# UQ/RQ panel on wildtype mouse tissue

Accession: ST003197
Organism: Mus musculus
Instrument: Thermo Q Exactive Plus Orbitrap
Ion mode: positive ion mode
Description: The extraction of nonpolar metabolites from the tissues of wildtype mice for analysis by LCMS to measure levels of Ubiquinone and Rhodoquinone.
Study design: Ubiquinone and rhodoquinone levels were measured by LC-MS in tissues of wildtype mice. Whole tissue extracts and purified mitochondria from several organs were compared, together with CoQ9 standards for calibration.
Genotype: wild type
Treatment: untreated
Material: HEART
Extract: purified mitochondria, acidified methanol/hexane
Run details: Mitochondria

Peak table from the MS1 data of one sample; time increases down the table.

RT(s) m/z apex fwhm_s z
303 666.643 2.5e4 12 -
303 687.408 2.2e4 13 -
303 768.680 2.1e4 4 -
303 872.733 2.1e4 3 -
303 649.443 1.9e4 12 -
304 789.628 6.7e4 4 -
304 792.683 6.2e4 2 -
304 758.668 4.4e4 4 -
304 771.618 4.4e4 2 -
304 787.643 4.3e4 2 -
304 668.625 4.1e4 12 1
304 790.611 3.6e4 2 -
304 856.690 3.2e4 12 -
304 855.179 2.6e4 4 -
304 763.598 2.6e4 4 -
304 742.523 2.5e4 6 -
304 839.743 2.2e4 5 -
304 958.778 1.9e4 3 -
304 840.570 1.7e4 8 -
304 838.725 5.0e4 7 -
304 605.529 4.6e4 15 -
304 706.676 2.7e4 6 -
304 734.704 2.3e4 4 1
304 741.522 2.3e4 4 -
304 834.228 2.2e4 4 1
304 740.526 2.1e4 4 -
304 707.486 1.6e4 20 -
305 935.722 6.2e4 7 -
305 930.772 5.5e4 7 -
305 732.673 3.4e4 4 1
305 946.712 3.2e4 9 -
305 927.747 3.1e4 20 -
305 962.789 2.9e4 10 -
305 871.731 2.8e4 4 -
305 855.711 2.7e4 15 -
305 750.704 2.5e4 12 -
305 884.200 2.4e4 6 -
305 806.744 2.1e4 13 -
305 760.560 2.1e4 4 -
305 818.470 2.0e4 4 -
305 834.763 2.0e4 9 -
305 781.687 1.9e4 4 -
305 724.665 1.8e4 8 -
305 904.764 6.8e4 6 -
305 910.728 6.1e4 6 -
305 936.747 5.9e4 6 -
305 942.750 5.4e4 17 -
305 914.739 4.4e4 14 -
305 905.779 3.9e4 5 -
305 616.469 3.5e4 36 -
305 887.738 3.3e4 8 -
305 751.538 3.2e4 7 -
305 931.790 3.2e4 2 1
305 971.754 3.1e4 10 -
305 835.576 2.8e4 3 -
305 903.715 2.7e4 8 -
305 832.750 2.7e4 3 -
305 899.748 2.6e4 8 -
305 780.699 2.6e4 27 -
305 818.621 2.2e4 5 -
305 879.610 1.9e4 13 -
306 921.723 3.6e4 7 1
306 923.763 2.5e4 3 -
306 898.752 2.5e4 4 -
306 793.588 2.5e4 7 -
306 706.509 1.6e4 39 -
307 822.688 7.6e4 4 1
307 827.645 4.8e4 5 -
307 883.698 4.8e4 9 -
307 896.726 4.0e4 5 -
307 791.572 3.0e4 7 -
307 784.685 2.7e4 13 -
307 810.555 2.7e4 10 -
307 790.718 1.9e4 7 1
307 801.614 7.3e4 6 1
307 644.599 6.8e4 5 1
307 912.729 5.0e4 5 -
307 921.712 4.1e4 12 1
307 777.590 2.6e4 16 -
307 690.642 1.9e4 15 -
307 657.596 1.6e4 8 -
308 686.408 7.5e4 84 -
308 668.649 6.6e4 5 -
308 698.559 6.3e4 3 -
308 949.713 3.8e4 10 -
308 669.426 2.6e4 9 -
308 743.636 2.6e4 6 -
308 706.677 2.5e4 9 -
308 601.469 2.4e4 5 -
308 780.715 2.3e4 6 -
308 913.218 2.3e4 6 -
308 734.626 2.1e4 2 -
308 775.447 1.7e4 22 -
308 708.628 5.5e4 6 1
308 830.658 3.7e4 10 -
308 713.579 3.6e4 4 -
308 705.512 2.5e4 6 -
308 700.561 2.0e4 5 -
308 985.760 1.6e4 5 -
309 606.617 6.9e4 6 1
